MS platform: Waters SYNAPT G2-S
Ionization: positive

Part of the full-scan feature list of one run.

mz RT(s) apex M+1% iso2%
225.090 23 3.6e3 - -
585.113 23 3.4e3 34 33
510.151 23 3.4e3 64 -
296.047 23 3.4e3 - -
179.084 23 3.4e3 - -
223.075 23 3.3e3 - -
205.122 23 3.3e3 - -
345.123 23 3.2e3 - -
663.129 23 3.2e3 35 -
535.183 23 3.1e3 - -
484.818 23 3.1e3 - -
579.101 23 3.0e3 - -
359.139 23 3.0e3 - -
403.165 23 3.0e3 - -
484.541 23 3.0e3 66 -
1031.319 23 3.0e3 66 -
483.590 23 2.9e3 - -
203.106 23 2.9e3 - -
152.062 23 2.8e3 - -
327.112 23 2.8e3 - -
123.055 23 2.7e3 - -
167.085 23 2.7e3 - -
506.230 23 2.7e3 - -
473.217 23 2.6e3 - -
237.091 23 2.4e3 - -
1003.319 23 2.4e3 - -
163.054 23 2.3e3 - -
535.124 23 2.3e3 - -
735.266 23 2.3e3 107 -
488.089 23 2.2e3 - -
484.862 23 2.2e3 - -
297.127 23 2.2e3 - -
445.068 23 2.1e3 - -
311.010 23 2.1e3 - -
505.961 23 2.1e3 78 -
292.082 23 2.1e3 - -
292.201 23 2.0e3 - -
257.092 23 2.0e3 - -
578.113 23 2.0e3 - -
195.080 23 2.0e3 - -
537.162 23 2.0e3 - -
176.062 23 2.0e3 - -
505.789 23 1.9e3 - -
461.119 23 1.9e3 - -
193.065 23 1.9e3 - -
506.066 23 1.9e3 - -
484.611 23 1.8e3 - -
166.082 23 1.8e3 - -
505.906 23 1.7e3 133 -
484.577 23 1.6e3 - -
283.071 23 1.6e3 - -
580.137 23 1.6e3 - -
256.084 23 1.6e3 - -
590.150 23 1.5e3 - -
1099.232 23 1.5e3 - -
505.551 23 1.4e3 - -
210.067 23 1.3e3 - -
541.136 23 1.3e3 - -
249.185 23 1.3e3 - -
383.106 23 1.2e3 - -
177.088 23 1.2e3 - -
477.096 23 1.2e3 - -
303.138 23 1.2e3 - -
221.117 23 1.2e3 - -
357.123 23 1.1e3 - -
153.069 23 1.1e3 - -
139.988 23 1.1e3 - -
311.117 23 9.8e2 - -
116.973 23 9.4e2 - -
343.132 23 9.1e2 - -
563.131 24 1.8e4 31 38
393.143 24 1.8e4 23 -
483.977 24 8.7e3 - -
506.145 24 8.6e3 - -
573.237 24 7.2e3 43 -
483.620 24 7.0e3 97 -
484.051 24 6.9e3 30 -
526.204 24 6.6e3 20 -
166.076 24 6.3e3 - -
595.142 24 5.6e3 33 -
483.904 24 5.5e3 48 -
483.678 24 5.1e3 32 -
387.101 24 5.0e3 28 -
328.119 24 4.4e3 - -
483.599 24 4.4e3 - -
506.209 24 4.2e3 - -
331.188 24 3.6e3 - -
373.046 24 3.6e3 - -
269.093 24 3.4e3 - -
149.060 24 3.3e3 - -
484.363 24 3.2e3 80 -
271.263 24 3.2e3 - -
415.211 24 3.2e3 34 -
377.164 24 3.0e3 - -
987.353 24 2.9e3 73 -
595.219 24 2.9e3 39 -
913.274 24 2.8e3 - -
1025.302 24 2.8e3 89 -
484.441 24 2.7e3 - -
484.717 24 2.5e3 103 -
553.155 24 2.5e3 - -
484.517 24 2.4e3 59 -
543.128 24 2.3e3 - -
401.058 24 2.2e3 - -
505.801 24 2.2e3 74 -
484.669 24 2.2e3 - -
505.870 24 2.2e3 - -
1041.278 24 2.1e3 - -
484.622 24 2.0e3 79 -
971.381 24 1.9e3 - -
446.062 24 1.8e3 - -
506.036 24 1.8e3 - -
551.165 24 1.7e3 - -
506.055 24 1.6e3 - -
163.112 24 1.6e3 - -
421.188 24 1.6e3 - -
240.102 24 1.5e3 - -
135.055 24 1.5e3 - -
484.759 24 1.5e3 - -
505.892 24 1.5e3 - -
244.263 24 1.5e3 - -
238.073 24 1.5e3 - -
177.069 24 1.5e3 - -
443.158 24 1.5e3 - -
239.081 24 1.4e3 - -
581.098 24 1.4e3 - -
484.734 24 1.4e3 - -
451.059 24 1.4e3 - -
361.143 24 1.3e3 - -
505.635 24 1.3e3 - -
321.131 24 1.3e3 - -
582.106 24 1.2e3 - -
544.106 24 1.2e3 - -
184.093 24 1.2e3 - -
233.073 24 1.2e3 - -
873.310 24 1.2e3 - -
213.091 24 1.2e3 - -
209.117 24 1.2e3 - -
251.081 24 1.2e3 - -
435.113 24 1.1e3 - -
505.943 24 1.1e3 - -
119.086 24 9.9e2 - -
505.523 24 9.7e2 - -
141.070 24 9.6e2 - -
118.065 24 9.5e2 - -
484.124 25 1.1e4 - -
483.911 25 7.6e3 35 -
338.341 25 7.0e3 27 -
483.882 25 6.9e3 50 -
545.112 25 4.9e3 41 53
506.098 25 4.3e3 - -
526.261 25 4.1e3 83 -
219.174 25 4.0e3 - -
395.367 25 3.6e3 34 -
483.683 25 3.2e3 76 -
483.372 25 3.0e3 - -
299.294 25 2.3e3 - -
484.506 25 2.3e3 56 -
619.106 25 2.2e3 - -
963.358 25 2.0e3 60 -
505.985 25 2.0e3 84 -
506.259 25 1.9e3 - -
277.095 25 1.9e3 - -
759.365 25 1.8e3 80 -
985.341 25 1.6e3 63 -
483.035 25 1.5e3 - -
505.479 25 1.4e3 - -
767.855 25 1.4e3 - -
207.080 25 1.3e3 - -
505.679 25 1.3e3 - -
269.134 25 1.3e3 - -
189.069 25 9.1e2 - -
327.196 25 8.7e2 - -
397.382 26 1.1e4 34 -
553.390 26 9.9e3 31 -
401.144 26 4.6e3 31 22
518.274 26 4.4e3 57 -
615.336 26 3.5e3 39 -
605.307 26 3.0e3 42 57
484.993 26 2.7e3 - -
647.103 26 2.6e3 - -
635.076 26 2.3e3 - -
557.114 26 1.8e3 - -
607.390 26 1.8e3 - -
463.107 26 1.3e3 - -
643.072 26 1.1e3 - -
641.088 26 1.1e3 - -
441.297 26 1.1e3 - -
483.227 27 9.2e3 - -
531.407 27 6.0e3 35 -
483.932 27 2.1e3 - -
453.167 27 1.9e3 - -
541.245 27 1.2e3 - -
663.452 28 9.7e3 49 -
685.434 28 7.6e3 47 -
442.170 28 1.9e3 - -
538.434 28 1.8e3 - -
577.333 28 1.1e3 - -
329.214 29 1.0e4 21 -
385.172 29 8.1e3 21 -
143.016 29 3.4e3 - -
521.420 29 3.2e3 - -
534.385 29 3.0e3 78 -
575.391 29 2.5e3 45 76
542.371 29 2.3e3 79 -
595.352 29 2.2e3 44 51
523.378 29 1.8e3 - -
701.408 29 1.6e3 - -
538.491 29 1.5e3 - -
216.984 29 1.3e3 - -
589.335 29 9.7e2 - -
526.397 29 9.3e2 - -
538.313 29 8.5e2 - -
651.327 29 7.5e2 - -
515.412 31 1.5e5 30 8
647.458 31 5.2e3 45 -
599.364 31 4.4e3 36 15
569.365 31 3.2e3 43 -
556.438 31 1.2e3 - -
538.544 31 1.2e3 - -
538.462 31 1.1e3 - -
533.168 31 1.1e3 - -
576.394 31 9.4e2 - -
537.844 31 8.9e2 - -
537.649 31 7.6e2 - -
277.685 31 6.3e2 - -
419.153 31 6.2e2 - -
537.394 32 1.3e6 30 8
347.224 32 2.0e3 - -
560.469 32 1.6e3 39 -
538.563 32 1.0e3 - -
403.183 32 8.2e2 - -
538.220 32 8.1e2 - -
538.251 32 8.1e2 - -
538.034 32 7.1e2 - -
538.071 32 6.9e2 - -
484.268 32 6.8e2 - -
566.428 32 6.6e2 - -
537.669 32 6.3e2 - -
539.349 32 5.8e2 - -
538.627 32 4.5e2 - -
553.368 33 9.1e4 29 16
551.410 33 1.8e3 - -
538.332 33 1.3e3 51 -
522.423 33 1.1e3 - -
536.384 33 9.5e2 - -
609.415 33 6.9e2 - -
579.333 33 5.5e2 - -
537.611 33 5.3e2 - -
538.797 33 5.2e2 - -
647.296 33 4.7e2 - -
564.160 34 9.1e2 - -
538.050 34 8.5e2 - -
537.557 34 6.3e2 123 -
524.383 34 5.8e2 - -
594.416 34 5.8e2 - -
657.323 34 5.7e2 - -
539.532 34 4.0e2 - -
485.251 34 3.7e2 - -
253.142 34 3.1e2 - -
538.585 35 8.9e2 - -
571.364 35 6.4e2 - -
537.991 35 4.6e2 - -
465.372 35 4.6e2 - -
537.790 35 3.8e2 - -
516.280 35 3.4e2 - -
538.301 36 8.5e2 - -
557.368 36 7.7e2 - -
552.413 36 7.4e2 - -
750.405 36 6.4e2 - -
220.180 36 4.3e2 - -
282.279 36 3.5e2 - -
349.185 37 4.8e2 - -
537.302 37 3.5e2 79 -
537.975 37 3.2e2 - -
390.122 37 3.2e2 - -
185.114 37 3.1e2 - -
539.329 37 2.7e2 - -
177.113 37 2.6e2 - -
537.943 38 9.0e2 - -
538.010 38 5.4e2 134 -
537.706 38 4.2e2 - -
420.183 38 2.7e2 - -
273.167 40 2.8e2 - -
538.239 41 5.4e2 - -
293.108 41 5.0e2 - -
537.748 41 4.6e2 - -
251.124 41 3.5e2 - -
177.091 41 3.5e2 - -
549.144 41 3.4e2 - -
595.384 41 2.8e2 - -
607.308 42 4.9e2 - -
751.411 42 2.7e2 - -
247.243 42 2.6e2 - -
538.178 43 3.8e2 - -
249.186 43 3.8e2 - -
518.405 43 3.2e2 - -
274.109 43 3.1e2 - -
430.228 43 2.3e2 - -
414.121 43 2.2e2 - -
538.595 44 3.7e2 - -
125.071 44 2.0e2 - -
481.174 46 3.1e2 - -
309.167 46 2.4e2 - -
277.078 46 2.1e2 - -
554.397 47 8.4e2 - -
569.317 48 3.3e2 - -
297.278 48 2.7e2 - -
311.256 50 4.7e2 - -
123.092 50 2.2e2 - -
639.407 51 2.9e2 - -
192.125 54 2.7e2 - -
